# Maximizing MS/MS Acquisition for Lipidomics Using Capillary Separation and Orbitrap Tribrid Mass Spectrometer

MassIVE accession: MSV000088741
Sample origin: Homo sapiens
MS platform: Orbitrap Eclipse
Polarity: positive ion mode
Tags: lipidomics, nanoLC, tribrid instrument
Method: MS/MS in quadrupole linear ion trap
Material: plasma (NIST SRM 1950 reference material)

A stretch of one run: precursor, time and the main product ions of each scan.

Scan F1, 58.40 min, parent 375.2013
mz,intensity
71.0380,263
90.9391,314
93.0021,142
94.9831,182
99.0030,999
123.1300,212
214.1360,224
216.9281,147
229.0240,145
271.0651,146
287.0420,297
288.8811,280
357.1931,388
359.0040,174

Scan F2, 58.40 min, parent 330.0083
mz,intensity
56.9720,46
91.0100,999
97.0181,55
98.9420,569
111.0801,57
136.8780,55
148.9720,472
222.9670,148
239.9830,144
241.1291,168
257.8970,82
271.1280,51
284.0401,43
312.1360,68

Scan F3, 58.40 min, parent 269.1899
mz,intensity
56.9450,52
69.0380,51
80.9860,23
83.0480,43
85.0330,25
97.0920,44
98.9960,999
111.0471,20
213.0291,25

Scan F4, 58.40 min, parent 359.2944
mz,intensity
54.9340,65
72.9190,52
80.9580,21
98.9800,999
99.9491,389
109.0250,24
163.2001,20
177.0600,65
207.0451,21
225.9740,57
268.9570,43
270.0570,144
289.0100,22
341.2460,37

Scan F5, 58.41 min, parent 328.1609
mz,intensity
56.9911,61
69.0380,54
71.0330,48
72.9491,94
91.0620,122
99.0130,239
174.8650,42
221.0480,896
224.9821,382
226.9751,81
230.1361,41
234.0130,85
239.0600,999
310.1991,58

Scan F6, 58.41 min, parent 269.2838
mz,intensity
54.9270,302
56.9070,83
69.0220,67
70.9740,56
80.9930,71
83.1090,49
85.0900,38
95.1200,33
97.0740,24
98.9721,999
107.0530,22
123.1150,23
125.0741,34
241.1600,27

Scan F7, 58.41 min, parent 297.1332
mz,intensity
54.9460,171
56.9220,160
71.0110,120
73.0100,199
81.0540,130
91.0581,178
92.9820,113
97.0251,88
225.0440,365
226.0840,103
227.0500,999
228.9600,143
280.9870,88
283.0240,139

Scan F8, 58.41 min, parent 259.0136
mz,intensity
55.0120,512
82.9470,267
95.1221,301
101.0310,731
105.0790,368
109.0260,315
111.0160,999
129.0470,661
147.1100,725
158.9130,536
175.1150,534
185.1530,443
213.0910,262
215.0280,741

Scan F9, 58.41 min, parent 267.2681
mz,intensity
57.0031,999
69.0800,315
70.9551,291
80.9830,307
83.0780,487
85.0281,704
97.0881,484
98.9200,777
109.0811,496
123.1001,280
149.0330,314
243.9930,375
248.9000,655
249.2470,417

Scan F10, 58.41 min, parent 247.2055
mz,intensity
56.9170,182
69.0360,260
93.1000,253
94.9540,169
100.0260,294
114.9940,169
116.0591,173
123.1360,203
145.1221,174
148.9971,185
163.0190,254
187.1000,161
223.9651,999
229.1450,367

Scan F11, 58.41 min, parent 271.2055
mz,intensity
54.9840,456
56.9251,349
69.0720,266
71.0200,238
81.0030,279
88.0260,274
95.1250,304
97.0301,323
99.0631,418
130.1140,463
142.1500,999
197.0630,185
228.9090,257
253.0860,185

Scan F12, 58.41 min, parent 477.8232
mz,intensity
149.0160,591
167.0390,482
220.9080,420
225.0000,553
239.0851,405
240.0340,655
241.1650,999
296.9281,550
299.9950,549
315.7900,416
370.1161,432
371.3530,428
419.2750,491
434.7980,500

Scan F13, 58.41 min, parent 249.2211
mz,intensity
56.9700,595
59.0280,365
85.9631,262
106.9731,137
117.9700,478
130.8601,145
133.0880,183
147.0661,204
161.0280,999
192.8260,400
193.1820,807
213.1530,151
221.0940,138
231.1241,227

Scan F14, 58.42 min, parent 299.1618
mz,intensity
56.9621,496
80.9560,237
83.0740,528
92.9770,442
95.0990,265
97.0170,586
149.1280,259
227.0651,399
257.2631,278
264.9190,291
280.9141,898
281.2650,701
282.9640,999
285.0400,570

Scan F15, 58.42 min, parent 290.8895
mz,intensity
57.0000,999
58.9420,430
98.9561,274
116.9510,216
121.0590,311
137.0871,188
144.9971,160
160.8401,247
187.9290,156
197.1500,207
219.0990,180
231.2760,147
246.9190,357
281.0591,172

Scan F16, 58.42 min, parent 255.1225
mz,intensity
54.9290,349
56.9261,999
69.0950,519
71.0881,491
80.9891,266
83.0521,398
85.0821,390
97.0880,775
99.0320,466
111.0920,468
113.9780,275
135.0791,303
142.0241,277
199.2160,353

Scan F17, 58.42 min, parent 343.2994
mz,intensity
73.0130,514
74.9580,124
90.9890,429
92.9610,104
105.0410,501
109.1201,99
111.0450,161
119.0020,122
162.9981,999
167.1370,82
201.8901,154
220.0030,381
285.0060,171
325.1040,98

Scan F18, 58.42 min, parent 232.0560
mz,intensity
54.9160,262
79.0201,407
95.0800,285
99.1180,645
100.0680,214
101.1110,508
104.9541,308
111.0471,233
113.8881,240
123.0300,360
149.8750,247
193.9531,307
204.0460,999
206.1531,422

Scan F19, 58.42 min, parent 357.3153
mz,intensity
57.0150,124
73.0220,951
74.9710,129
91.0991,956
92.9130,198
98.9550,138
201.0200,178
241.1161,123
270.9861,163
283.1870,158
284.8960,125
286.0210,225
287.0060,999
339.3170,120

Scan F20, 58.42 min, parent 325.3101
mz,intensity
54.9460,234
56.9860,999
68.8991,654
71.0090,687
81.0230,294
83.0370,322
85.0831,509
94.9620,209
97.0851,616
121.1490,308
123.0281,405
167.0060,272
262.9841,297
265.1910,226

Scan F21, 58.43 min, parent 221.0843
mz,intensity
56.9660,25
69.1020,25
73.0090,210
75.0050,92
81.0050,22
89.0020,33
91.0870,150
93.0570,102
94.9571,27
109.0830,27
135.0191,22
148.9290,999
177.0871,63
209.0740,74

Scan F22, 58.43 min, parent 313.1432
mz,intensity
54.9491,905
56.9991,500
81.0941,708
91.0631,999
92.0531,801
121.1230,521
139.0941,848
149.0370,762
149.9571,316
203.1320,882
225.0031,317
225.9320,842
226.2640,365
226.9460,313

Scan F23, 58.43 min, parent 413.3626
mz,intensity
56.9701,494
59.0470,265
71.0021,730
84.9311,868
100.1360,354
101.0070,554
111.0660,976
123.1270,216
129.0060,515
188.9120,559
209.1910,205
281.9670,227
301.0960,999
395.0861,358

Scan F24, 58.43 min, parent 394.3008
mz,intensity
84.9190,999
119.0840,248
120.0111,494
148.1811,437
149.0811,804
180.0340,339
208.9310,290
236.8650,287
245.0890,332
253.0211,268
272.1021,471
278.1470,249
287.1111,343
357.9140,450

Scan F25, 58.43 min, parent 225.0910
mz,intensity
54.9711,999
72.9991,193
83.0611,485
84.9830,22

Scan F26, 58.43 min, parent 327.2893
mz,intensity
56.9550,52
67.0281,39
85.0650,64
95.0320,60
98.9370,999
153.0361,190
174.9480,143
214.9900,50
228.1860,39
229.1560,50
233.0030,217
250.9390,47
251.2771,86
309.1420,47

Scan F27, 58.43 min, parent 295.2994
mz,intensity
57.0230,24
73.0110,237
91.0790,248
225.0381,999
227.0090,135
229.0910,23

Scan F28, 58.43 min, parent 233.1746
mz,intensity
54.9520,314
57.0371,999
58.9280,494
68.9130,344
71.1021,309
80.9510,358
105.1080,442
121.1440,555
145.0271,396
158.9751,407
163.0501,442
188.9761,327
215.1110,430
217.1710,342

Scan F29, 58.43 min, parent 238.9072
mz,intensity
56.9700,124
59.0061,75
72.9510,383
81.0041,81
83.0310,92
88.9451,309
91.0250,723
95.0880,92
104.9871,350
123.0321,136
133.0791,129
148.9771,83
183.0001,81
221.0840,999

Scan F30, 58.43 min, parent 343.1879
mz,intensity
56.9651,127
72.9771,538
91.0260,597
92.0121,154
93.0961,265
98.9610,197
104.9400,438
114.9620,120
162.9530,955
202.0480,660
203.1740,133
220.0570,999
325.1440,184
326.9671,224

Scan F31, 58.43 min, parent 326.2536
mz,intensity
44.9170,81
56.9391,276
58.9940,999
71.0591,137
85.0820,160
89.0850,120
94.9720,145
121.0850,243
146.8441,98
165.0320,92
175.1430,85
182.9391,227
284.0120,108
308.0870,75

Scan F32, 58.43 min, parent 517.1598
mz,intensity
72.9520,160
91.0311,184
167.1290,76
221.0130,741
225.0381,710
227.0510,124
239.1200,999
295.2440,107
312.9820,93
345.2630,70
355.0820,208
358.9841,156
445.1211,73
449.3960,59

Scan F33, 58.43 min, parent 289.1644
mz,intensity
57.0220,142
82.9990,114
95.0850,168
97.0641,133
98.9890,999
106.8900,144
135.1631,90
145.1241,107
177.0721,132
219.0821,148
227.0151,113
229.0460,109
270.9510,105
271.3081,193

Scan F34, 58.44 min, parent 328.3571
mz,intensity
56.9910,91
72.9230,61
85.1060,73
91.0420,68
99.0001,118
111.0580,118
143.0870,66
152.9451,56
153.8321,46
221.0360,651
225.1181,362
226.9900,100
234.1621,77
239.0921,999

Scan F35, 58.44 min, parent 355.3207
mz,intensity
56.9230,43
71.0330,25
72.9491,574
74.9750,21
85.0660,42
86.9831,21
91.0151,655
113.0390,30
159.0511,23
268.8841,120
284.9820,999
303.0051,22
338.8770,23

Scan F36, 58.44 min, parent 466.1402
mz,intensity
223.0200,253
263.0330,253
278.2180,281
285.1711,277
345.7490,361
354.9590,280
355.8711,308
360.0840,338
360.8270,592
362.0651,541
362.6690,912
363.1390,999
433.1080,790
449.1590,312

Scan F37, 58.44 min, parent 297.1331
mz,intensity
54.8990,296
56.9751,141
69.0920,115
72.9981,213
80.9560,164
90.9330,168
99.0400,257
225.1011,108
226.0701,340
227.0190,331
227.9850,999
228.8321,104
230.0150,135
283.9510,146

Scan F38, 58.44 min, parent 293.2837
mz,intensity
58.9331,85
83.0460,44
84.9431,38
95.0670,82
101.1021,999
102.0801,47
121.0301,44
123.0580,63
148.9881,155
163.0230,63
180.8521,51
219.0071,38
237.2971,52
275.2120,40

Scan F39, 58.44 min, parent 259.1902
mz,intensity
55.0310,354
56.9460,112
66.9510,101
71.0830,94
87.9531,96
111.0780,175
113.1040,999
132.9941,139
140.9951,131
148.1660,94
149.0860,107
160.1460,135
187.1261,119
218.2721,161

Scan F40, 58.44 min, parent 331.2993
mz,intensity
57.0590,86
68.9521,46
72.9790,66
91.0640,53
91.9820,89
98.9451,999
116.9990,72
121.0720,57
135.0910,46
149.0820,69
215.0200,46
228.7690,59
229.1260,154
270.9571,206

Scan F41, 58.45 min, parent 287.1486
mz,intensity
54.9640,205
69.0601,846
71.0180,209
73.0391,178
80.9930,152
83.0631,194
98.9851,999
111.0860,783
121.1061,193
125.0400,235
160.9750,183
161.8940,428
222.9720,223
269.2230,421

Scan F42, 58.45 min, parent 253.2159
mz,intensity
57.0031,641
81.0720,240
85.1210,224
95.0630,305
97.0690,244
99.0510,999
109.0670,194
123.0321,416
140.9041,736
151.0530,254
179.0651,325
196.9420,458
197.2480,414
225.1050,173

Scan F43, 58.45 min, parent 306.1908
mz,intensity
68.9960,56
69.9741,59
72.9750,261
88.0000,68
99.0441,999
107.0251,103
113.1241,133
165.0221,213
193.1581,123
227.1981,87
270.0800,54
287.8110,82
288.2031,175
306.1890,337

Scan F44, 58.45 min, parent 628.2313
mz,intensity
149.0000,442
220.9550,440
221.2570,533
223.1380,885
224.8730,466
227.0470,635
239.0610,999
240.0840,503
241.0131,637
296.9540,666
299.0140,504
301.2320,458
315.0470,388
356.9690,477

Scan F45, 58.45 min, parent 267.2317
mz,intensity
57.0240,660
85.0620,336
95.0600,431
98.9480,583
108.9520,274
111.0451,279
123.0080,425
124.9870,317
127.1690,206
149.0840,310
212.9051,355
231.0050,273
243.9680,426
248.9920,999

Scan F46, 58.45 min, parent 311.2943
mz,intensity
56.9281,68
68.9850,31
73.0611,159
83.0120,32
91.0260,144
100.9830,27
221.0381,714
225.0620,398
227.0820,65
238.0900,24
239.0800,999
240.1130,22

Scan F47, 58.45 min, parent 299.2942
mz,intensity
55.0230,191
56.9440,679
70.9031,182
80.9970,223
83.0770,170
95.1000,256
123.0570,170
133.0840,207
163.2020,153
226.9571,154
228.9570,210
253.2201,156
281.0590,999
283.0910,549

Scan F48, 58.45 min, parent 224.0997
mz,intensity
73.0670,424
74.0550,219
91.0401,348
93.0190,281
100.0480,652
120.9300,151
140.1100,232
149.0110,732
149.9980,999
163.9060,164
167.9660,283
177.8800,204
196.0730,155
206.1461,152

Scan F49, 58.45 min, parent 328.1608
mz,intensity
72.9470,32
98.9840,999
129.0341,29
139.1211,24
174.9941,67
176.9800,57
221.0080,41
222.0370,140
225.9631,26
239.0130,76
240.0950,104

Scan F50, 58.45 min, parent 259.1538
mz,intensity
56.9240,497
68.9991,383
101.0420,729
105.0191,467
110.9780,999
135.0191,333
147.0911,526
158.9770,568
175.1281,668
185.1371,342
203.0291,598
212.9120,635
214.9860,536
241.0300,551

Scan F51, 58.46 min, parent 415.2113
mz,intensity
73.0160,348
74.9880,58
84.8641,48
91.0021,354
119.1271,375
129.0430,61
148.8260,58
211.1091,66
271.0490,40
308.0311,36
345.0180,999
357.3360,35
379.0961,34
397.1500,63

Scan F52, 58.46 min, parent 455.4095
mz,intensity
146.9991,353
218.7651,909
225.1741,532
231.2910,999
258.0901,405
274.2480,460
295.1270,355
318.0490,462
343.3340,356
387.3290,436
389.6540,921
395.3680,887
401.0181,555
437.1220,490

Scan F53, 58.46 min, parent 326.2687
mz,intensity
57.0020,36
66.9451,39
85.0520,61
95.0230,34
98.9061,999
121.1110,36
137.0700,43
152.9930,170
170.9431,29
174.9430,115
227.8660,27
229.0080,51
233.0490,210
250.9420,123

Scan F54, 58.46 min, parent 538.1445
mz,intensity
148.9801,116
167.0390,219
223.0930,289
225.1321,81
239.0401,120
280.9931,110
283.0540,182
299.0240,893
300.1060,321
301.0941,999
360.8030,174
415.0340,78
416.9951,532
505.0760,244

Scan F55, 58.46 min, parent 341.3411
mz,intensity
54.9061,169
56.8920,63
59.0250,39
70.9410,57
73.0141,714
83.0151,64
91.0650,694
95.0740,41
99.0370,999
193.0541,58
305.2140,41
323.0550,52
324.8460,158
325.1670,139

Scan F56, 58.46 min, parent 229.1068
mz,intensity
54.9210,521
55.9880,461
69.0610,338
70.0810,605
99.9541,755
101.1010,999
107.1010,446
109.0300,857
109.9601,397
148.0540,581
184.0680,499
195.1651,498
201.8840,370
202.2400,722

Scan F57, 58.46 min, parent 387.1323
mz,intensity
73.0300,190
90.9830,235
148.9910,203
167.0611,256
221.1981,256
223.0901,268
225.0641,623
225.9930,288
227.0161,999
228.8690,211
238.9961,194
241.0100,619
299.1550,168
301.0161,166

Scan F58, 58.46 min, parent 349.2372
mz,intensity
56.9260,129
98.8911,84
108.9720,107
119.1250,44
122.9810,50
147.1360,999
148.8610,253
185.1401,44
229.0590,236
271.0181,63
289.0820,43
303.2040,129
313.2580,53
331.1030,55

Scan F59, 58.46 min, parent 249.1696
mz,intensity
57.0031,425
58.9790,449
95.0300,235
109.0540,215
118.1240,811
121.0891,182
133.0240,246
136.9400,318
148.9721,166
160.1241,215
161.0810,999
175.0530,217
193.0960,800
231.1781,152

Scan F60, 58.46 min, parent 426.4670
mz,intensity
98.9900,293
101.0170,850
129.1481,241
210.1920,358
228.8080,882
229.1340,999
268.1470,395
270.8871,778
285.8790,215
289.1131,237
291.0060,410
349.0550,351
351.7731,260
409.4420,396
